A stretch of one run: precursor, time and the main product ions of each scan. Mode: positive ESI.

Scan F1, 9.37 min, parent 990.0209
161.0817 Th, 4
171.1381 Th, 27
172.1407 Th, 6
183.0617 Th, 3
189.1485 Th, 18
217.1061 Th, 3
253.1066 Th, 7
271.1173 Th, 27
272.1232 Th, 4
281.1736 Th, 7
285.1336 Th, 4
289.1281 Th, 5
303.1432 Th, 6
304.1440 Th, 4
321.1546 Th, 100
322.1572 Th, 19
323.1618 Th, 4
331.2136 Th, 4
349.2210 Th, 22
350.2271 Th, 4
431.1895 Th, 4
481.2277 Th, 4

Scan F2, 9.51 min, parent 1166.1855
161.0812 Th, 7
171.1385 Th, 25
172.1434 Th, 6
189.1489 Th, 25
253.1069 Th, 5
269.1014 Th, 6
271.1174 Th, 16
272.1220 Th, 6
285.1334 Th, 6
289.1279 Th, 6
301.1272 Th, 7
303.1433 Th, 7
321.1545 Th, 100
322.1565 Th, 21
323.1595 Th, 5
337.1487 Th, 47
338.1512 Th, 11
349.2212 Th, 38
429.1751 Th, 5
497.2164 Th, 7
498.2210 Th, 6
943.5291 Th, 6

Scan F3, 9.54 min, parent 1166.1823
161.0825 Th, 5
171.1385 Th, 17
172.1420 Th, 5
189.1493 Th, 14
190.1518 Th, 5
253.1079 Th, 6
271.1179 Th, 22
289.1285 Th, 10
301.1288 Th, 4
321.1541 Th, 100
322.1558 Th, 27
337.1486 Th, 51
338.1522 Th, 7
349.2212 Th, 33
350.2245 Th, 6
351.2254 Th, 5
429.1747 Th, 4
461.1987 Th, 6
481.2240 Th, 5
497.2216 Th, 8
498.2213 Th, 6
845.4360 Th, 4

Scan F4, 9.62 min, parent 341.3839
156.0829 Th, 3
158.0606 Th, 7
170.0959 Th, 4
172.0761 Th, 4
182.0964 Th, 4
194.0967 Th, 4
196.1118 Th, 9
200.0704 Th, 17
202.0871 Th, 8
208.1120 Th, 4
210.1274 Th, 4
217.0968 Th, 10
240.1041 Th, 6
241.1093 Th, 4
266.1892 Th, 7
268.2056 Th, 11
269.2079 Th, 5
282.1855 Th, 14
306.1842 Th, 6
324.1954 Th, 100
325.1976 Th, 21
326.1987 Th, 5

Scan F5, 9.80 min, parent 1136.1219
161.0807 Th, 7
171.1388 Th, 23
189.1491 Th, 9
245.1017 Th, 9
253.1068 Th, 14
257.1010 Th, 9
271.1184 Th, 41
272.1203 Th, 7
281.1744 Th, 13
285.1319 Th, 5
289.1284 Th, 16
303.1406 Th, 8
307.1388 Th, 24
321.1539 Th, 100
321.2345 Th, 5
322.1581 Th, 20
349.2212 Th, 29
381.1552 Th, 5
431.1904 Th, 10
467.2128 Th, 10
767.4573 Th, 12
768.4595 Th, 14

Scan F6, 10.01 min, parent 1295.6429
199.1690 Th, 26
217.1800 Th, 30
253.1083 Th, 7
257.1000 Th, 7
271.1173 Th, 35
272.1223 Th, 7
275.1124 Th, 12
289.1288 Th, 13
307.1385 Th, 26
308.1387 Th, 8
321.1542 Th, 100
322.1582 Th, 17
363.2382 Th, 7
377.2535 Th, 24
378.2565 Th, 6
385.1470 Th, 6
431.1907 Th, 11
439.1791 Th, 24
453.1962 Th, 9
467.2132 Th, 15
481.2255 Th, 9
537.3245 Th, 8

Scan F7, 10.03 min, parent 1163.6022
161.0802 Th, 8
199.1694 Th, 58
217.1800 Th, 44
218.1834 Th, 6
245.1019 Th, 7
253.1070 Th, 21
257.1028 Th, 7
271.1175 Th, 56
272.1206 Th, 6
285.1343 Th, 7
289.1273 Th, 22
303.1438 Th, 6
307.1380 Th, 20
308.1410 Th, 6
309.2053 Th, 9
321.1544 Th, 100
322.1576 Th, 18
377.2530 Th, 22
378.2558 Th, 6
399.1670 Th, 5
431.1897 Th, 10
467.2117 Th, 12

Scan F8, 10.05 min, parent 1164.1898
199.1696 Th, 43
200.1728 Th, 7
217.1800 Th, 39
218.1831 Th, 6
239.0909 Th, 7
245.1009 Th, 7
253.1069 Th, 17
257.1023 Th, 8
271.1170 Th, 53
272.1205 Th, 9
289.1283 Th, 15
307.1385 Th, 21
308.1417 Th, 6
321.1545 Th, 100
322.1577 Th, 18
377.2525 Th, 21
378.2565 Th, 7
399.1648 Th, 5
413.1792 Th, 6
431.1912 Th, 10
467.2104 Th, 12
481.2251 Th, 6

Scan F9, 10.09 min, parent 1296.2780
171.1380 Th, 14
189.1485 Th, 10
199.1701 Th, 15
217.1807 Th, 10
253.1066 Th, 13
257.1015 Th, 10
271.1170 Th, 37
272.1224 Th, 8
275.1125 Th, 8
289.1269 Th, 17
303.1442 Th, 8
307.1380 Th, 22
308.1410 Th, 8
321.1542 Th, 100
322.1570 Th, 19
349.2217 Th, 21
377.2524 Th, 16
431.1901 Th, 9
439.1810 Th, 20
467.2107 Th, 15
1163.6022 Th, 10
1164.6150 Th, 8

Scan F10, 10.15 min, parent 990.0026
159.0648 Th, 3
161.0815 Th, 5
171.1384 Th, 31
172.1414 Th, 5
189.1486 Th, 21
190.1506 Th, 3
217.1064 Th, 4
253.1071 Th, 9
271.1168 Th, 34
272.1207 Th, 6
281.1730 Th, 6
285.1341 Th, 6
289.1280 Th, 8
303.1425 Th, 8
321.1541 Th, 100
322.1573 Th, 17
331.2097 Th, 4
349.2211 Th, 27
350.2255 Th, 6
669.3708 Th, 3
829.4409 Th, 4
941.5103 Th, 3

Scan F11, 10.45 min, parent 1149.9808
161.0803 Th, 6
171.1389 Th, 31
189.1487 Th, 15
217.1046 Th, 4
253.1074 Th, 7
271.1179 Th, 17
272.1211 Th, 5
281.1754 Th, 10
285.1312 Th, 5
289.1278 Th, 4
303.1448 Th, 6
321.1542 Th, 100
322.1570 Th, 23
323.1574 Th, 4
349.2209 Th, 52
350.2244 Th, 9
431.1870 Th, 4
434.2878 Th, 5
441.2418 Th, 4
481.2253 Th, 6
539.5936 Th, 4
989.5089 Th, 4

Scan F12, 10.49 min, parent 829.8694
161.0795 Th, 11
171.1382 Th, 34
172.1429 Th, 5
189.1485 Th, 22
217.1059 Th, 4
253.1087 Th, 5
259.1171 Th, 5
271.1170 Th, 33
272.1203 Th, 5
281.1743 Th, 9
285.1320 Th, 7
289.1272 Th, 7
303.1446 Th, 7
321.1245 Th, 3
321.1538 Th, 100
322.1582 Th, 19
323.1599 Th, 7
349.2216 Th, 25
350.2244 Th, 9
481.2267 Th, 11
509.2935 Th, 4
641.3005 Th, 4

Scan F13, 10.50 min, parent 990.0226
153.1282 Th, 3
161.0800 Th, 5
171.1382 Th, 31
172.1416 Th, 5
189.1498 Th, 11
239.0911 Th, 4
247.1182 Th, 4
253.1027 Th, 7
271.1184 Th, 23
272.1197 Th, 5
281.1734 Th, 7
289.1304 Th, 10
303.1433 Th, 7
321.1542 Th, 100
322.1575 Th, 16
323.1613 Th, 4
331.2130 Th, 6
349.2220 Th, 31
350.2253 Th, 4
351.2264 Th, 3
431.1911 Th, 4
441.2437 Th, 4

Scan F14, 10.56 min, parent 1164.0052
199.1692 Th, 48
200.1742 Th, 12
217.1804 Th, 33
218.1839 Th, 12
245.1025 Th, 8
253.1058 Th, 18
271.1175 Th, 50
272.1217 Th, 12
289.1272 Th, 17
303.1409 Th, 9
307.1386 Th, 27
309.2061 Th, 9
321.1541 Th, 100
322.1579 Th, 13
363.2375 Th, 11
377.2509 Th, 22
417.1734 Th, 8
431.1888 Th, 10
432.1941 Th, 9
467.2116 Th, 12
1149.5903 Th, 16
1150.5967 Th, 9

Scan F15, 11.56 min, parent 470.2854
341.2082 Th, 14
470.2867 Th, 100

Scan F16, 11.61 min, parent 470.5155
152.0694 Th, 24
207.0981 Th, 10
341.2073 Th, 50
342.2103 Th, 11
366.2411 Th, 12
448.3061 Th, 100
449.3081 Th, 23
452.6950 Th, 12

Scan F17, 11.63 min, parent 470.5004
207.0990 Th, 11
284.1651 Th, 19
341.2094 Th, 42
448.3050 Th, 100
449.3100 Th, 24

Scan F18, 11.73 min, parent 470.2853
341.2091 Th, 6
468.2694 Th, 20
470.2863 Th, 100

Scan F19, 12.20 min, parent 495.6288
181.1019 Th, 40
183.1164 Th, 63
193.1037 Th, 42
195.1175 Th, 80
197.1324 Th, 45
199.1480 Th, 42
207.1160 Th, 43
209.1321 Th, 41
219.1174 Th, 42
221.1321 Th, 100
223.1478 Th, 53
233.1316 Th, 59
235.1476 Th, 56
237.1640 Th, 43
245.1319 Th, 65
247.1475 Th, 76
249.1638 Th, 42
259.1495 Th, 44
261.1641 Th, 67
287.1780 Th, 53
295.1676 Th, 50
301.1959 Th, 43

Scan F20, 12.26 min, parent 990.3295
197.1333 Th, 29
199.1492 Th, 28
211.1484 Th, 42
221.1333 Th, 22
223.1481 Th, 44
233.1309 Th, 35
235.1487 Th, 30
236.1531 Th, 22
239.1791 Th, 22
245.1320 Th, 30
247.1478 Th, 37
249.1631 Th, 26
257.1552 Th, 21
261.1669 Th, 29
289.1942 Th, 21
295.1694 Th, 36
309.1868 Th, 22
313.1937 Th, 23
327.2084 Th, 24
495.3235 Th, 100
496.3284 Th, 37
789.4850 Th, 23

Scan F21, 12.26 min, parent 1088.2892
183.1160 Th, 11
197.1333 Th, 9
199.1480 Th, 9
209.1319 Th, 13
221.1327 Th, 14
223.1487 Th, 10
235.1476 Th, 14
247.1483 Th, 18
261.1623 Th, 11
263.1773 Th, 9
283.1697 Th, 11
309.1846 Th, 17
321.1842 Th, 9
349.2155 Th, 10
361.2157 Th, 17
415.2603 Th, 9
493.3066 Th, 10
495.3241 Th, 100
496.3273 Th, 44
989.6421 Th, 43
990.6472 Th, 35
991.6481 Th, 11

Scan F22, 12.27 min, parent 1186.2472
199.1481 Th, 8
209.1328 Th, 13
235.1494 Th, 8
237.1648 Th, 12
247.1481 Th, 9
249.1623 Th, 12
261.1647 Th, 10
263.1778 Th, 8
275.1803 Th, 9
295.1684 Th, 18
307.1690 Th, 9
309.1841 Th, 16
343.2405 Th, 9
361.2159 Th, 10
388.2348 Th, 8
401.2460 Th, 12
413.2473 Th, 8
495.3245 Th, 100
496.3274 Th, 41
497.3316 Th, 15
989.6444 Th, 25
990.6486 Th, 21

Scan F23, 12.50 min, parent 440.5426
311.2003 Th, 100
402.2999 Th, 70
418.2932 Th, 100
419.2996 Th, 99

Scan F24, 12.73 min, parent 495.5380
181.1018 Th, 54
183.1169 Th, 54
195.1169 Th, 79
197.1321 Th, 71
207.1170 Th, 100
209.1329 Th, 72
221.1329 Th, 54
223.1475 Th, 63
233.1321 Th, 87
234.1373 Th, 46
235.1477 Th, 91
237.1625 Th, 48
245.1334 Th, 64
249.1631 Th, 98
259.1483 Th, 62
261.1620 Th, 82
263.1768 Th, 59
273.1660 Th, 48
275.1797 Th, 56
287.1778 Th, 53
301.1962 Th, 76
329.2277 Th, 49

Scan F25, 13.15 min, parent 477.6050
147.1173 Th, 2
156.1035 Th, 3
175.1509 Th, 3
187.1485 Th, 2
195.1390 Th, 2
285.2184 Th, 2
303.2318 Th, 44
304.2345 Th, 10
432.3106 Th, 100
433.3137 Th, 27
434.3183 Th, 6
435.3152 Th, 2
449.3387 Th, 8
451.2845 Th, 4
454.2910 Th, 7
455.2928 Th, 5
460.2657 Th, 3

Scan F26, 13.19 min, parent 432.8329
147.1180 Th, 5
156.1031 Th, 6
161.1326 Th, 2
173.1332 Th, 3
175.1486 Th, 14
176.1519 Th, 2
177.1283 Th, 2
187.1489 Th, 2
188.1552 Th, 1
189.1641 Th, 3
195.1384 Th, 2
201.1638 Th, 1
215.1794 Th, 1
227.1786 Th, 1
229.1954 Th, 2
247.1704 Th, 1
263.1995 Th, 2
267.2106 Th, 2
285.2213 Th, 3
303.2325 Th, 100
304.2355 Th, 20
305.2379 Th, 2

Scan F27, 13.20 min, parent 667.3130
229.1950 Th, 4
285.2226 Th, 4
303.2321 Th, 100
304.2354 Th, 18
341.1768 Th, 14
342.1832 Th, 6
386.7408 Th, 9
451.2823 Th, 29
451.7852 Th, 23
452.2873 Th, 17
470.2560 Th, 31
471.2628 Th, 13
492.3802 Th, 4
599.3329 Th, 22
600.3357 Th, 9

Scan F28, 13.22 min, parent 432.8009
147.1180 Th, 5
156.1029 Th, 6
161.1326 Th, 2
173.1325 Th, 2
175.1486 Th, 11
176.1517 Th, 2
177.1281 Th, 2
187.1490 Th, 1
189.1640 Th, 2
195.1381 Th, 2
227.1797 Th, 1
247.1687 Th, 2
261.1857 Th, 1
263.2000 Th, 2
267.2101 Th, 1
285.2215 Th, 3
303.2325 Th, 100
304.2355 Th, 20
305.2381 Th, 2

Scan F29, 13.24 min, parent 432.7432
147.1180 Th, 4
156.1031 Th, 7
161.1335 Th, 2
173.1334 Th, 3
175.1491 Th, 12
176.1522 Th, 2
177.1289 Th, 1
187.1484 Th, 2
188.1548 Th, 1
189.1634 Th, 3
195.1381 Th, 2
201.1635 Th, 1
229.1950 Th, 2
247.1684 Th, 2
261.1860 Th, 2
263.1988 Th, 2
267.2118 Th, 1
277.2148 Th, 1
285.2215 Th, 3
303.2324 Th, 100
304.2353 Th, 25
305.2381 Th, 2

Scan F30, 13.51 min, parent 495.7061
169.1012 Th, 100
181.1006 Th, 63
183.1169 Th, 49
193.1004 Th, 75
195.1168 Th, 91
207.1169 Th, 68
209.1323 Th, 94
221.1328 Th, 68
223.1474 Th, 63
233.1332 Th, 61
235.1481 Th, 98
237.1642 Th, 53
247.1482 Th, 61
249.1661 Th, 79
261.1623 Th, 60
263.1788 Th, 53
271.1477 Th, 56
273.1641 Th, 59
288.1854 Th, 55
289.1951 Th, 56
341.2241 Th, 52
357.2540 Th, 56

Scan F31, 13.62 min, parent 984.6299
303.2313 Th, 16
304.2350 Th, 4
305.2336 Th, 2
432.3077 Th, 5
433.3143 Th, 6
454.2921 Th, 100
455.2957 Th, 32
456.2996 Th, 5
553.3271 Th, 6
554.3306 Th, 3

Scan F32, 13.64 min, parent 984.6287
303.2316 Th, 10
304.2338 Th, 4
432.2824 Th, 3
432.3099 Th, 17
433.3114 Th, 6
434.3154 Th, 3
454.2922 Th, 100
455.2947 Th, 34
456.2954 Th, 7
495.3240 Th, 7
496.3248 Th, 2
545.2164 Th, 3
553.3224 Th, 3
554.3276 Th, 2
700.5181 Th, 4
727.5359 Th, 4
760.8412 Th, 3
885.5910 Th, 2

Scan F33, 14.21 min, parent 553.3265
416.2326 Th, 4
509.3376 Th, 4
535.3151 Th, 10
536.3254 Th, 5
553.3272 Th, 100

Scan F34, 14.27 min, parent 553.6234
417.2366 Th, 36
535.3193 Th, 100
536.3183 Th, 37

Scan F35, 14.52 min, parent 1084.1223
285.1862 Th, 1
490.0354 Th, 1
491.3258 Th, 10
492.3294 Th, 3
495.3223 Th, 2
496.3305 Th, 2
509.3351 Th, 4
535.3169 Th, 5
536.3182 Th, 2
537.3271 Th, 1
553.3276 Th, 100
554.2402 Th, 1
554.3314 Th, 37
555.3315 Th, 10
556.3348 Th, 1

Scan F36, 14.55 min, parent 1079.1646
195.1193 Th, 2
209.1318 Th, 2
235.1477 Th, 3
261.1633 Th, 2
275.1784 Th, 2
285.1854 Th, 3
313.1793 Th, 2
377.2494 Th, 2
439.2578 Th, 2
491.3252 Th, 10
492.3279 Th, 4
495.3225 Th, 7
496.3276 Th, 5
509.3365 Th, 4
510.3365 Th, 2
513.3331 Th, 3
514.3367 Th, 2
535.3173 Th, 8
536.3190 Th, 2
553.3276 Th, 100
554.3308 Th, 22
555.3331 Th, 4

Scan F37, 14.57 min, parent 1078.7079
197.1328 Th, 2
209.1323 Th, 2
235.1485 Th, 3
237.1627 Th, 2
269.1518 Th, 3
283.1676 Th, 2
285.1813 Th, 2
313.1819 Th, 2
316.2133 Th, 2
491.3264 Th, 16
492.3307 Th, 3
495.3239 Th, 19
496.3272 Th, 6
497.3348 Th, 2
509.3412 Th, 4
513.3351 Th, 8
514.3350 Th, 2
535.3172 Th, 7
553.3281 Th, 100
554.3306 Th, 20
555.3293 Th, 4
1078.7177 Th, 2

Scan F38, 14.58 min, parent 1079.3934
235.1494 Th, 2
249.1635 Th, 1
269.1529 Th, 4
275.1800 Th, 1
313.1834 Th, 2
341.2244 Th, 1
361.2148 Th, 1
439.2587 Th, 1
491.3268 Th, 12
492.3302 Th, 3
495.3238 Th, 15
496.3279 Th, 8
497.3322 Th, 2
509.3368 Th, 3
513.3335 Th, 5
514.3367 Th, 2
535.3160 Th, 10
536.3212 Th, 2
553.3279 Th, 100
554.3306 Th, 24
555.3343 Th, 3
1008.6483 Th, 1

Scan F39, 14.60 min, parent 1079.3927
207.1190 Th, 2
223.1471 Th, 2
225.1612 Th, 2
237.1638 Th, 1
269.1535 Th, 2
295.1697 Th, 2
401.2420 Th, 2
439.2603 Th, 2
491.3269 Th, 13
492.3325 Th, 3
495.3247 Th, 17
496.3287 Th, 7
497.3279 Th, 2
509.3372 Th, 4
510.3430 Th, 2
513.3346 Th, 4
514.3365 Th, 1
535.3171 Th, 11
536.3199 Th, 2
553.3281 Th, 100
554.3309 Th, 27
555.3338 Th, 3

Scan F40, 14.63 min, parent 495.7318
183.1171 Th, 63
193.1014 Th, 42
195.1176 Th, 45
197.1328 Th, 57
207.1170 Th, 51
209.1325 Th, 78
221.1315 Th, 63
223.1480 Th, 40
225.1639 Th, 58
231.1149 Th, 41
233.1327 Th, 70
234.1388 Th, 52
235.1482 Th, 100
245.1314 Th, 39
247.1481 Th, 78
249.1631 Th, 40
259.1491 Th, 46
261.1639 Th, 49
285.1625 Th, 41
301.1938 Th, 40
315.2077 Th, 46
342.2305 Th, 42

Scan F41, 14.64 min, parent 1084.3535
439.2575 Th, 2
491.3272 Th, 12
492.3309 Th, 6
493.3322 Th, 1
495.3257 Th, 1
509.3394 Th, 3
510.3400 Th, 2
535.3157 Th, 8
536.3194 Th, 4
553.3282 Th, 100
554.3306 Th, 48
555.3321 Th, 12
556.3364 Th, 1

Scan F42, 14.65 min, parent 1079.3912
199.1494 Th, 2
223.1435 Th, 2
225.1611 Th, 3
235.1483 Th, 2
249.1627 Th, 2
269.1527 Th, 2
295.1684 Th, 3
313.1795 Th, 2
381.2592 Th, 2
435.2975 Th, 2
461.2660 Th, 2
491.3260 Th, 14
492.3315 Th, 3
495.3250 Th, 6
496.3270 Th, 3
509.3391 Th, 4
510.3381 Th, 2
513.3361 Th, 4
535.3141 Th, 11
553.3269 Th, 100
554.3306 Th, 29
555.3331 Th, 3

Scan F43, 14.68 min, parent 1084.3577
439.2567 Th, 2
491.3280 Th, 10
492.3275 Th, 6
496.3307 Th, 2
509.3337 Th, 4
535.3171 Th, 7
536.3163 Th, 2
553.3265 Th, 100
554.3295 Th, 35
555.3327 Th, 8
556.3353 Th, 2

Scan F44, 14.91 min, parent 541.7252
337.2622 Th, 99
495.3205 Th, 59
496.3285 Th, 100

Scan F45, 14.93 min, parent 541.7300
297.8939 Th, 61
337.2621 Th, 100
338.2714 Th, 46
495.3214 Th, 54

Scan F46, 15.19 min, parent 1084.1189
392.2304 Th, 4
491.3281 Th, 11
492.3297 Th, 3
495.3257 Th, 5
509.3371 Th, 5
514.3401 Th, 2
535.3167 Th, 9
536.3174 Th, 3
551.3079 Th, 7
552.3168 Th, 6
553.3266 Th, 100
554.3309 Th, 46
555.3358 Th, 7
610.3196 Th, 2
700.5240 Th, 7
701.5336 Th, 2
715.5353 Th, 3
727.5379 Th, 4
728.5312 Th, 5
741.1910 Th, 4
811.4728 Th, 2
935.4693 Th, 3

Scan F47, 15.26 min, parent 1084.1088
394.8608 Th, 3
439.2584 Th, 3
491.3284 Th, 12
492.3276 Th, 3
509.3381 Th, 3
510.3429 Th, 2
518.3101 Th, 2
535.3146 Th, 8
536.3148 Th, 5
551.3106 Th, 6
552.3132 Th, 4
553.3273 Th, 100
554.3286 Th, 43
555.3354 Th, 10

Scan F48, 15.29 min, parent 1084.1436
491.3273 Th, 8
492.3321 Th, 6
509.3400 Th, 9
535.3147 Th, 5
536.3203 Th, 4
551.3095 Th, 12
552.3176 Th, 9
553.3281 Th, 100
554.3323 Th, 27
555.3386 Th, 10

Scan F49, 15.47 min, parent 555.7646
351.2788 Th, 100
352.2832 Th, 32

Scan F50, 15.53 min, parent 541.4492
337.2629 Th, 3
541.4507 Th, 100

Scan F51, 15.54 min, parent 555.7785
189.1748 Th, 2
205.1952 Th, 2
311.7638 Th, 2
351.2787 Th, 100
351.3796 Th, 1
352.2819 Th, 26
353.2860 Th, 9

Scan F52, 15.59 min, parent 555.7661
205.1971 Th, 2
351.2785 Th, 100
352.2817 Th, 27
353.2818 Th, 4
487.4027 Th, 3
541.4455 Th, 2

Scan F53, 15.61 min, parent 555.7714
240.7551 Th, 4
282.2784 Th, 6
304.2707 Th, 3
351.2783 Th, 100
352.2809 Th, 30
353.2817 Th, 4
428.1988 Th, 5
553.3224 Th, 4

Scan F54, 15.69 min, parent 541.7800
199.1208 Th, 5
200.1309 Th, 8
282.2813 Th, 9
283.2812 Th, 14
337.2637 Th, 100
338.2671 Th, 22
339.2723 Th, 9
349.2636 Th, 8
405.3247 Th, 8
446.6895 Th, 5
514.3364 Th, 6

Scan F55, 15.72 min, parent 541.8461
185.1077 Th, 3
200.1307 Th, 6
201.1346 Th, 3
205.1965 Th, 4
337.2637 Th, 100
338.2668 Th, 17

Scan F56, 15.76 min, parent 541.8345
200.1310 Th, 10
205.1960 Th, 5
337.2636 Th, 100
338.2664 Th, 31
339.2716 Th, 3

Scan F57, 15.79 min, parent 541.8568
200.1312 Th, 11
201.1373 Th, 3
205.1934 Th, 4
337.2636 Th, 100
338.2665 Th, 23
339.2711 Th, 3

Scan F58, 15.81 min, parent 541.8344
199.1238 Th, 2
200.1317 Th, 12
201.1330 Th, 3
205.1955 Th, 5
230.2801 Th, 2
337.2634 Th, 100
338.2678 Th, 20
339.2717 Th, 3
383.2431 Th, 2
541.8276 Th, 2

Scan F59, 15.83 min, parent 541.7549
200.1303 Th, 11
337.2632 Th, 100
338.2667 Th, 34
339.2733 Th, 4

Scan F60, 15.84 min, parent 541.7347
200.1303 Th, 6
313.2721 Th, 10
331.2859 Th, 4
337.2635 Th, 100
338.2647 Th, 15
359.7472 Th, 5

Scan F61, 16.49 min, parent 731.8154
255.2322 Th, 11
285.2577 Th, 17
286.2610 Th, 11
292.2629 Th, 11
302.2856 Th, 18
304.2980 Th, 10
362.3066 Th, 11
569.5094 Th, 24
570.5223 Th, 50
571.5267 Th, 21
573.4883 Th, 13
587.5217 Th, 54
588.5338 Th, 100
589.5375 Th, 47
590.5406 Th, 10
591.4977 Th, 54
591.5472 Th, 11
592.4995 Th, 21
660.5281 Th, 17
700.5213 Th, 10
711.5445 Th, 11
728.5403 Th, 11

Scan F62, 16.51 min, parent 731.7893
237.2197 Th, 10
285.2580 Th, 12
286.2591 Th, 10
302.2865 Th, 16
362.3022 Th, 9
363.3083 Th, 13
364.3203 Th, 14
552.5105 Th, 13
569.5126 Th, 18
570.5237 Th, 45
571.5273 Th, 19
587.5208 Th, 54
588.5329 Th, 100
589.5354 Th, 63
590.5403 Th, 17
591.4960 Th, 36
592.5003 Th, 16
660.5309 Th, 16
661.5314 Th, 10
700.5267 Th, 15
727.5399 Th, 12
729.5551 Th, 14

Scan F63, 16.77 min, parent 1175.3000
173.0207 Th, 3
261.2576 Th, 2
263.2758 Th, 2
279.2678 Th, 6
281.2841 Th, 3
297.2822 Th, 2
377.2452 Th, 2
395.2567 Th, 5
396.2558 Th, 1
519.5136 Th, 2
521.4925 Th, 4
537.3273 Th, 2
617.4891 Th, 44
618.4922 Th, 18
619.4967 Th, 5
620.4990 Th, 2
660.3544 Th, 2
660.5314 Th, 100
660.8666 Th, 1
661.5341 Th, 40
662.5372 Th, 11
663.5398 Th, 2

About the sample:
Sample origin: Sorangium cellulosum
Instrument: maXis 4G
Medium: H medium
Method: SPL-MS2
Extract: culture extract
Strain: So ce38
Data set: Sorangium cellulosum So ce38 and So ceGT47, various media, auto-MS2 and SPL-MS2
Keywords: myxobacteria, Sorangium cellulosum, SPL-MS2
MassIVE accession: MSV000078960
